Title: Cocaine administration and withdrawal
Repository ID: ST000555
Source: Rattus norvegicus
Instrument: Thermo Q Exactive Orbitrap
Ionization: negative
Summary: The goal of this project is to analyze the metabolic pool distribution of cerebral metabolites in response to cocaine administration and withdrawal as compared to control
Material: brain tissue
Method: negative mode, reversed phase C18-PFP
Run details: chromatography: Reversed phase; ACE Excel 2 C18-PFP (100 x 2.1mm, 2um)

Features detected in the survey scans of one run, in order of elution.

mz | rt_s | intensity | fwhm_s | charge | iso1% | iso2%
389.2 | 159 | 4.0e5 | 2 | 1 | 15 | 9
755.1 | 159 | 4.4e4 | 3 | 1 | 18 | -
225.2 | 161 | 6.1e4 | 22 | - | - | -
424.2 | 161 | 3.9e4 | 5 | 1 | 27 | -
236.1 | 162 | 9.2e4 | 2 | 1 | 12 | -
446.1 | 163 | 9.5e4 | 2 | 1 | 25 | 9
814.9 | 164 | 7.9e4 | 2 | 1 | 53 | 13
414.1 | 165 | 2.9e5 | 2 | 1 | 24 | 6
187.0 | 165 | 1.1e5 | 2 | 1 | 8 | 6
400.2 | 167 | 4.7e5 | 2 | 1 | 23 | 5
800.9 | 167 | 1.2e5 | 2 | 1 | 41 | 16
422.2 | 167 | 5.4e4 | 5 | 1 | 26 | -
823.2 | 167 | 4.1e4 | 2 | 1 | 59 | -
739.7 | 170 | 1.5e5 | 2 | - | - | -
739.1 | 170 | 2.0e5 | 2 | - | - | -
206.0 | 172 | 3.8e4 | 2 | 1 | 16 | -
821.0 | 174 | 9.4e4 | 2 | 1 | 57 | -
421.1 | 174 | 7.0e4 | 2 | 1 | 29 | 24
620.1 | 174 | 6.3e4 | 2 | 1 | 46 | -
471.2 | 174 | 6.0e4 | 2 | 1 | 36 | 14
618.2 | 174 | 5.5e4 | 2 | 1 | 44 | -
181.0 | 174 | 4.5e4 | 2 | 1 | 16 | -
198.0 | 175 | 4.6e6 | 2 | 1 | 11 | -
200.0 | 175 | 1.5e6 | 2 | 1 | 10 | 1
396.9 | 175 | 9.7e5 | 2 | 1 | 34 | -
398.9 | 175 | 6.2e5 | 2 | 1 | 29 | 20
396.3 | 175 | 2.1e5 | 3 | - | - | -
419.1 | 175 | 1.1e5 | 2 | 1 | 30 | -
818.9 | 175 | 6.3e4 | 2 | 1 | 50 | -
823.0 | 175 | 5.0e4 | 2 | 1 | 34 | -
302.2 | 175 | 4.2e4 | 2 | - | - | -
474.3 | 175 | 4.5e4 | 3 | 1 | 29 | 13
736.0 | 176 | 1.8e5 | 2 | - | - | -
443.9 | 176 | 9.9e4 | 2 | 1 | 16 | -
371.2 | 176 | 9.2e4 | 2 | 1 | 23 | 5
738.1 | 176 | 6.9e4 | 2 | 1 | 37 | -
445.9 | 176 | 4.1e4 | 1 | 1 | 16 | 11
360.1 | 176 | 5.7e5 | 4 | 1 | 22 | -
362.1 | 176 | 1.9e5 | 4 | 1 | 17 | 3
537.1 | 176 | 9.8e4 | 2 | 1 | 35 | 17
